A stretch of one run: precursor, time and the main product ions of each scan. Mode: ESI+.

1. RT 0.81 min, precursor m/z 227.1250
ProductMz rel. int.
  86.0964        56
 116.0705       100

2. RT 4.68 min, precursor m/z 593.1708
ProductMz rel. int.
  88.0181         5
 121.0284        25
 136.0071         6
 385.1328        14
 387.1127        13
 415.1068        82
 418.1396         6
 447.1332        11
 477.1581        33
 478.1673         8
 505.1558        51
 506.1614        20
 533.1510        66
 546.1570         9
 561.1409        28
 593.1702       100

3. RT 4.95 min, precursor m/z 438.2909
ProductMz rel. int.
  83.0857         2
 138.0219        42
 156.0324       100
 266.2841        13
 284.2950         6
 402.2684         3
 420.2809        10
 438.2972         4

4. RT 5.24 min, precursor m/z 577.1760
ProductMz rel. int.
 193.0007         3
 490.1660         9
 512.9368         3
 517.1536         7
 518.1584        12
 533.1485         7
 534.0772         6
 534.1575       100
 545.1484         7
 546.1572        16
 549.1807        56
 570.8912         3
 577.1752        54

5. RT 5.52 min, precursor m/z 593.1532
ProductMz rel. int.
 517.1546         6
 518.1623         4
 529.1528         6
 545.1495        15
 546.1568       100
 547.1646        16

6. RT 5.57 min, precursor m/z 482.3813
ProductMz rel. int.
 379.3183        32
 395.3132       100
 482.3815        36

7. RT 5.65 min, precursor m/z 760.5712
ProductMz rel. int.
  86.0966        12
 124.9999         6
 140.0681       100
 184.0733        96
 300.7744         2
 317.2086         2
 398.9550         2
 448.3919         3
 509.7114         3
 692.9932         2

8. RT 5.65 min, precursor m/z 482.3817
ProductMz rel. int.
 379.3184        29
 395.3132       100
 482.3818        39

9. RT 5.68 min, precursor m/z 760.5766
ProductMz rel. int.
  86.0965        12
 124.9999         6
 140.0681        52
 184.0734       100
 760.5844         3

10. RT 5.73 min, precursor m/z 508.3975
ProductMz rel. int.
 405.3339        30
 421.3289       100
 508.3972        30

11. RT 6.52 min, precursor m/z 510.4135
ProductMz rel. int.
 206.2144         2
 407.3498        26
 423.3444       100
 475.7514         2
 510.4127        33

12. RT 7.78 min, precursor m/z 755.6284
ProductMz rel. int.
 168.1038         3
 203.8566         2
 254.2043         3
 281.8568         3
 296.1469         3
 318.2752         7
 517.3925         3
 608.0929         3
 652.5632        26
 657.4801         4
 668.5583       100
 755.6297        36

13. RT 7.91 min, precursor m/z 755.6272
ProductMz rel. int.
 187.0580         5
 652.5649        26
 668.5589       100
 749.6177         3
 755.6257        42

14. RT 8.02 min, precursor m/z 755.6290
ProductMz rel. int.
  95.8767         3
 116.1585         4
 148.8486         4
 249.9238         4
 318.2767         5
 652.5639        28
 668.5593       100
 738.2273         5
 755.6276        42

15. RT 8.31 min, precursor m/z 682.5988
ProductMz rel. int.
 144.1021         4
 162.1125         5
 446.3837        77
 458.3846        21
 682.5975       100

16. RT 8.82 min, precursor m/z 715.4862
ProductMz rel. int.
 139.1072         3
 389.2757        10
 435.2834        12
 684.0954         4
 715.4866       100

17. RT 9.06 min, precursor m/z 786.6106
ProductMz rel. int.
  86.0964        10
 124.9996         6
 184.0731       100
 679.7596         2
 683.5521         3
 699.5497        11
 712.5855         4
 786.6194        12

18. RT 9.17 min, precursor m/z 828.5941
ProductMz rel. int.
  85.0287         5
 115.1196         4
 180.0616         5
 180.9727         4
 257.0403         5
 288.9112         6
 347.2180        32
 516.6021         6
 587.4265         6
 725.0167         6
 725.5286         8
 741.5271       100
 828.5933        18

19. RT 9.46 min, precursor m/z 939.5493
ProductMz rel. int.
 156.0058         4
 193.9083         4
 370.2776         4
 497.1810        16
 556.1951       100
 569.2086         8
 603.5903         4
 629.2235        80
 726.6628         5
 887.4711         5

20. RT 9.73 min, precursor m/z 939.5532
ProductMz rel. int.
  97.0739         3
 252.9054         3
 497.1774        16
 556.1943       100
 569.2031         5
 629.2247        65
 661.2534         8
 813.0007         4
 857.0424         4

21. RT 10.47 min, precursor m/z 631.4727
ProductMz rel. int.
 101.0709       100
 141.0016         2
 373.2831        10

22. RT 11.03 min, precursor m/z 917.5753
ProductMz rel. int.
 288.8178         7
 379.3336         8
 508.8186         6
 519.2405        19
 536.2393        18
 537.2485        11
 551.2627        59
 561.2513        10
 565.2448        14
 579.2618         8
 621.2698        57
 638.2748         9
 639.2820       100
 652.3376         6
 917.5734        43

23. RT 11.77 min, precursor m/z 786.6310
ProductMz rel. int.
 113.0594         3
 123.0923         2
 124.0869       100
 126.0906         3
 395.3141         4
 417.2973         8
 548.1556         3
 699.5524        76
 712.5844        14
 786.6210        37

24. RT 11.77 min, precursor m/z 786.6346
ProductMz rel. int.
  85.0286         3
 113.0594         5
 123.0910         2
 124.0869       100
 395.3131         3
 417.2955        10
 699.5535        58
 712.5869        10

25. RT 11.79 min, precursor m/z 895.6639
ProductMz rel. int.
  96.0231         5
  96.0827         6
 277.1784        11
 349.1987        64
 383.9237         6
 389.2268         7
 641.4400        43
 807.5845         6
 895.6636       100

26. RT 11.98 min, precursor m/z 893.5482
ProductMz rel. int.
 481.1860         8
 482.1894        14
 510.2008         4
 539.2418       100
 555.2204         4
 583.2258         2
 614.2385        14
 615.2413        34
 893.5497         6

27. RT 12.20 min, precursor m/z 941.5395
ProductMz rel. int.
  75.9694         2
  91.9241         3
 165.9048         3
 190.1403         3
 221.9253         3
 249.7839         3
 281.0280         3
 323.6838         4
 347.9996         3
 499.2077         5
 527.2056       100
 528.2163         5
 530.1984         4
 559.2308        28
 581.2374        42
 603.2244        12
 604.2306         9
 663.2441        10
 781.1517         3
 859.5223         6
 866.1397         4
 881.5167        13
 941.5363        46

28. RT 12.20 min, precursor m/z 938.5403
ProductMz rel. int.
 114.9731         2
 116.0455         3
 331.0219         3
 397.0796         3
 469.1876         3
 506.2125         3
 513.1765        12
 525.2145        26
 555.1871        17
 586.2082         4
 601.2296       100
 628.2156         7
 658.0964         3
 660.2391         4
 879.5363         6

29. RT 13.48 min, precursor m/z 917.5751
ProductMz rel. int.
 182.9900         5
 340.7727         5
 409.0514         5
 438.1877         6
 519.2366         8
 530.2281        12
 533.2581         8
 545.2571        13
 546.2236         8
 561.2494        32
 571.2370         8
 589.2435        23
 621.2714       100
 623.2513        20
 638.2724         8
 639.2811        41
 899.5673         7

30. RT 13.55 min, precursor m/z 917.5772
ProductMz rel. int.
 189.1149         3
 499.2144         4
 500.2219        11
 518.2288         8
 519.2279         4
 530.2313        10
 533.2540         7
 545.2528        12
 546.2277         4
 561.2495        37
 563.2296         5
 571.2343         5
 574.2216         6
 589.2450        27
 621.2701       100
 621.3712         6
 623.2502        22
 638.2753         6
 639.2806        35
 726.3130         3
 899.5641        12
 917.5760         4

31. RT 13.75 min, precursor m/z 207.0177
ProductMz rel. int.
 115.9641       100
 116.9719         6
 133.9746        22
 148.0865         3
 156.9906         5
 165.1134         5
 165.9909         9
 184.0015        12
 190.0972         3

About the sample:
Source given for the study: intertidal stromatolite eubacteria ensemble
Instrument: Q Exactive
Study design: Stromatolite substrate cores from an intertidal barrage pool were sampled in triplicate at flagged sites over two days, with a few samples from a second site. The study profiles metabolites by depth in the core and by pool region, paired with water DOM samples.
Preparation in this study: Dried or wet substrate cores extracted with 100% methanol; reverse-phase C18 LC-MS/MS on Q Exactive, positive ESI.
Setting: Inflow of pool
Extract: methanol (100%)
Method: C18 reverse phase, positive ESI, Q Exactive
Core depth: middle
Time: day 2
Material: stromatolite substrate core
Study: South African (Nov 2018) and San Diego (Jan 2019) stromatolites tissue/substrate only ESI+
